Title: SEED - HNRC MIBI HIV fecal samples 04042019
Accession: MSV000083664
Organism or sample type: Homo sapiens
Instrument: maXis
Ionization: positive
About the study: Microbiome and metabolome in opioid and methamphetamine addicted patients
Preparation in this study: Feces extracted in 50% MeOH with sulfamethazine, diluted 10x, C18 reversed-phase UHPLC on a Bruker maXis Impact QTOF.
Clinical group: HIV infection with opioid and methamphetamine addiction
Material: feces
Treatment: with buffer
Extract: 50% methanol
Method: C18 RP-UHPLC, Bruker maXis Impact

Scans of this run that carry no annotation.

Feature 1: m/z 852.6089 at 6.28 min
(272.2256 3); (310.1736 19); (311.1325 3); (311.1762 3); (316.1905 100); (328.1846 14); (399.2228 9); (493.4120 4); (537.4017 7); (581.3911 94); (582.3944 33); (583.3969 6); (757.4804 12); (758.4832 4)

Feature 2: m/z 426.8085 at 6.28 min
(90.0563 32); (95.0877 3); (183.1775 5); (223.1403 19); (225.1562 5); (241.1527 13); (243.1668 3); (259.1610 5); (266.1828 94); (267.1868 17); (272.2266 10); (282.1774 3); (284.1939 71); (285.1976 10); (288.1859 3); (302.2046 20); (303.2074 6); (310.1733 100); (311.1763 21); (312.1770 3); (314.1676 3); (328.1848 58); (329.1873 10); (346.1963 4); (355.2322 3); (399.2216 10)

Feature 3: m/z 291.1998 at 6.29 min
(81.9977 4); (96.9981 3); (112.0378 6); (128.0019 6); (142.9909 5); (146.0145 7); (217.0533 5); (221.1247 3); (223.1407 23); (224.1405 3); (225.1552 11); (239.1358 4); (241.1504 18); (243.1643 4); (254.2172 3); (259.1608 4); (261.1800 3); (264.1673 5); (266.1816 100); (267.1841 11); (277.1766 4); (282.1788 4); (284.1935 49); (285.1948 8)

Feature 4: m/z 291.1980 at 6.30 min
(81.9967 6); (90.0557 6); (95.0867 5); (96.9968 3); (109.9925 3); (112.0376 9); (112.9809 4); (128.0046 14); (129.0214 3); (142.9898 7); (217.0514 7); (223.1384 30); (224.1419 4); (225.1532 13); (235.0677 7); (241.1513 24); (243.1677 6); (254.2122 9); (257.1479 5); (259.1603 6); (264.1659 11); (266.1425 5); (266.1811 100); (267.1860 11); (282.1756 3); (284.1933 52); (285.1918 8); (286.1958 4)

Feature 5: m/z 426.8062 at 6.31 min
(90.0559 38); (95.0867 3); (183.1745 6); (223.1411 15); (225.1533 7); (241.1507 14); (243.1652 4); (259.1621 5); (264.1658 3); (266.1812 90); (267.1838 16); (272.2216 10); (282.1799 4); (284.1919 71); (285.1962 13); (302.2018 17); (303.2018 3); (310.1710 100); (311.1740 12); (312.1812 4); (328.1808 42); (329.1860 8); (332.1718 3); (346.1955 5); (399.2170 8)

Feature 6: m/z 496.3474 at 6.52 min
(86.0990 6); (104.1090 26); (121.0665 3); (125.0018 5); (165.0948 4); (184.0762 100); (185.0796 7); (233.1951 4); (258.1156 3); (313.2773 4); (407.2128 3); (478.3389 4); (493.3224 19); (494.3244 13); (496.3474 15)

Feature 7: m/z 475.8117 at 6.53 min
(89.0617 59); (93.0713 15); (119.0878 14); (121.0673 84); (133.0880 100); (135.0837 10); (144.0792 27); (147.0825 22); (149.0969 18); (163.1146 14); (165.0942 48); (177.1145 50); (233.1935 85); (234.1985 12); (277.2208 41); (331.1802 11); (339.2896 23); (353.1743 10); (363.1842 31); (375.2085 14); (407.2113 44); (408.2120 14); (451.2369 32)

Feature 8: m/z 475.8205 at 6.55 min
(87.0469 8); (89.0629 65); (93.0736 14); (102.0700 13); (121.0688 100); (122.0712 8); (124.0850 11); (133.0902 62); (135.0856 11); (144.0819 12); (147.0858 30); (149.1020 10); (163.1171 8); (165.0965 32); (177.1186 31); (199.1005 9); (233.0763 8); (233.1980 72); (234.2022 11); (243.1292 8); (277.2261 29); (287.1577 9); (363.1902 17); (407.2177 33); (408.2219 7); (451.2454 31); (452.2479 8)

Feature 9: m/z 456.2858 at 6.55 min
(73.0307 5); (87.0466 4); (89.0630 24); (91.0572 5); (93.0734 9); (102.0710 6); (119.0528 4); (119.0893 4); (121.0688 61); (122.0725 7); (124.0849 5); (133.0904 28); (147.0857 12); (149.0998 4); (165.0970 15); (177.1197 9); (233.0781 8); (233.1981 19); (277.1049 4); (277.2247 7); (363.1914 4); (407.2180 7); (431.2628 4); (451.2453 7); (453.2754 48); (453.7781 35); (454.2784 10); (456.2839 100)

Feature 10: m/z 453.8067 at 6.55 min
(73.0304 5); (80.0574 5); (87.0471 5); (89.0629 36); (91.0573 4); (93.0734 15); (102.0713 7); (103.0579 6); (119.0533 5); (119.0897 6); (121.0687 100); (122.0722 5); (124.0849 8); (133.0906 35); (135.0863 7); (147.0854 16); (149.1009 6); (165.0971 20); (177.1185 9); (233.0777 9); (233.1977 26); (234.2026 4); (277.1055 6); (277.2254 10); (407.2176 6); (431.2635 6); (451.2444 7); (451.3084 18)

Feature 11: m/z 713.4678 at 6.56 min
(710.5193 1); (713.4681 100)

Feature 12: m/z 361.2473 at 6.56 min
(100.9948 1); (121.0697 2); (125.0410 1); (145.0234 2); (145.0576 1); (160.0613 1); (163.0355 1); (165.0962 1); (174.0784 1); (183.0847 1); (189.0482 3); (196.0888 1); (196.1345 1); (227.1110 1); (233.0766 3); (240.1202 1); (248.1100 1); (249.1178 4); (251.0890 2); (277.1017 2); (289.1553 1); (303.1173 1); (343.2041 2); (343.7000 1); (361.2470 100)
